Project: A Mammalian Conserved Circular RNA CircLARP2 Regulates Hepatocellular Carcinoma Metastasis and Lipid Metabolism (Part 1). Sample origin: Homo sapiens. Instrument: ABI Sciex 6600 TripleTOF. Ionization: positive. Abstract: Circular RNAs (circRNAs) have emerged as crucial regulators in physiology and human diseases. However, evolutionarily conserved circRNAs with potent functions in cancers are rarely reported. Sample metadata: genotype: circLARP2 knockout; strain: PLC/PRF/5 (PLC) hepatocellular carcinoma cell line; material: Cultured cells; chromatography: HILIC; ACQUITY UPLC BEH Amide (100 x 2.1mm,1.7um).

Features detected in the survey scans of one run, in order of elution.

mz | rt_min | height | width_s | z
960.957 | 5.44 | 6.3e3 | 6 | -
472.994 | 5.44 | 6.2e3 | 11 | -
744.472 | 5.44 | 6.1e3 | 9 | 2
282.978 | 5.44 | 4.7e3 | 6 | -
964.951 | 5.44 | 4.5e3 | 7 | -
1113.489 | 5.44 | 4.5e3 | 7 | -
226.042 | 5.44 | 4.0e3 | 12 | -
508.988 | 5.44 | 3.5e3 | 15 | -
1072.482 | 5.44 | 3.4e3 | 7 | 2
1084.462 | 5.44 | 3.3e3 | 5 | -
792.958 | 5.44 | 3.2e3 | 6 | -
1046.957 | 5.44 | 3.0e3 | 9 | 1
345.013 | 5.44 | 2.7e3 | 4 | -
1128.960 | 5.44 | 2.7e3 | 9 | -
614.983 | 5.44 | 2.5e3 | 9 | -
545.020 | 5.44 | 2.5e3 | 5 | -
1137.449 | 5.44 | 2.4e3 | 3 | 2
719.966 | 5.44 | 2.1e3 | 6 | -
661.971 | 5.45 | 1.6e4 | 7 | 1
1136.946 | 5.45 | 7.0e3 | 6 | 1
878.958 | 5.45 | 6.9e3 | 6 | -
497.963 | 5.45 | 6.7e3 | 6 | -
1001.955 | 5.45 | 6.6e3 | 5 | 1
919.960 | 5.45 | 5.7e3 | 7 | 2
800.947 | 5.45 | 4.3e3 | 6 | -
312.039 | 5.45 | 3.0e3 | 7 | -
1095.937 | 5.45 | 2.5e3 | 5 | -
1125.469 | 5.45 | 2.2e3 | 6 | -
890.940 | 5.46 | 1.3e4 | 6 | -
972.946 | 5.46 | 1.0e4 | 7 | 1
591.948 | 5.46 | 9.7e3 | 5 | -
796.959 | 5.46 | 9.3e3 | 5 | -
632.948 | 5.46 | 9.2e3 | 5 | -
673.955 | 5.46 | 8.8e3 | 6 | 2
837.956 | 5.46 | 8.4e3 | 6 | 1
785.481 | 5.46 | 6.6e3 | 7 | -
390.989 | 5.46 | 6.1e3 | 11 | -
344.982 | 5.46 | 5.4e3 | 9 | -
621.476 | 5.46 | 5.0e3 | 6 | -
580.469 | 5.46 | 4.4e3 | 7 | 2
660.962 | 5.46 | 4.4e3 | 7 | -
882.948 | 5.46 | 4.2e3 | 5 | -
539.464 | 5.46 | 3.9e3 | 7 | -
849.949 | 5.46 | 3.9e3 | 7 | -
710.958 | 5.46 | 3.7e3 | 7 | -
1013.943 | 5.46 | 3.7e3 | 5 | -
961.464 | 5.46 | 3.4e3 | 5 | -
1002.460 | 5.46 | 3.4e3 | 7 | -
833.967 | 5.46 | 3.1e3 | 5 | -
874.963 | 5.46 | 3.0e3 | 8 | -
879.462 | 5.46 | 2.8e3 | 7 | -
797.460 | 5.46 | 2.8e3 | 6 | -
715.453 | 5.46 | 2.8e3 | 5 | 2
575.970 | 5.46 | 2.7e3 | 7 | -
669.959 | 5.46 | 2.7e3 | 6 | -
390.051 | 5.46 | 2.6e3 | 11 | -
255.097 | 5.46 | 2.5e3 | 3 | -
528.982 | 5.46 | 2.3e3 | 11 | -
956.973 | 5.46 | 2.2e3 | 4 | -
808.936 | 5.47 | 1.7e4 | 7 | 1
366.971 | 5.47 | 8.4e3 | 12 | -
755.954 | 5.47 | 7.2e3 | 7 | -
550.947 | 5.47 | 6.8e3 | 5 | -
293.960 | 5.47 | 6.4e3 | 12 | -
509.945 | 5.47 | 6.3e3 | 5 | -
849.938 | 5.47 | 3.8e3 | 5 | -
838.456 | 5.47 | 3.5e3 | 6 | -
472.941 | 5.47 | 2.7e3 | 5 | -
418.985 | 5.47 | 2.6e3 | 17 | -
820.922 | 5.47 | 2.5e3 | 4 | -
943.926 | 5.47 | 2.1e3 | 3 | -
144.984 | 5.49 | 1.5e4 | 12 | -
562.928 | 5.49 | 1.4e4 | 5 | -
578.956 | 5.49 | 8.2e3 | 6 | -
714.947 | 5.49 | 7.3e3 | 5 | -
120.965 | 5.49 | 7.1e3 | 16 | -
509.952 | 5.49 | 7.0e3 | 5 | -
767.932 | 5.49 | 5.1e3 | 5 | -
628.955 | 5.49 | 4.9e3 | 5 | -
554.936 | 5.49 | 4.0e3 | 7 | -
636.941 | 5.49 | 3.8e3 | 7 | -
996.903 | 5.49 | 3.7e3 | 4 | -
1160.914 | 5.49 | 2.7e3 | 5 | -
592.454 | 5.49 | 2.7e3 | 4 | -
160.034 | 5.49 | 2.3e3 | 7 | -
176.066 | 5.49 | 2.2e3 | 8 | -
250.947 | 5.50 | 1.0e4 | 5 | -
332.950 | 5.50 | 8.9e3 | 5 | -
496.955 | 5.50 | 8.7e3 | 6 | -
122.070 | 5.50 | 7.9e3 | 16 | -
308.931 | 5.50 | 6.6e3 | 5 | -
414.952 | 5.50 | 6.4e3 | 6 | -
685.936 | 5.50 | 6.1e3 | 4 | -
832.898 | 5.50 | 5.8e3 | 3 | -
144.046 | 5.50 | 5.3e3 | 20 | -
750.894 | 5.50 | 5.2e3 | 5 | -
546.953 | 5.50 | 5.1e3 | 3 | -
668.892 | 5.50 | 4.6e3 | 3 | -
291.099 | 5.50 | 3.7e3 | 4 | -
586.887 | 5.50 | 3.5e3 | 3 | -
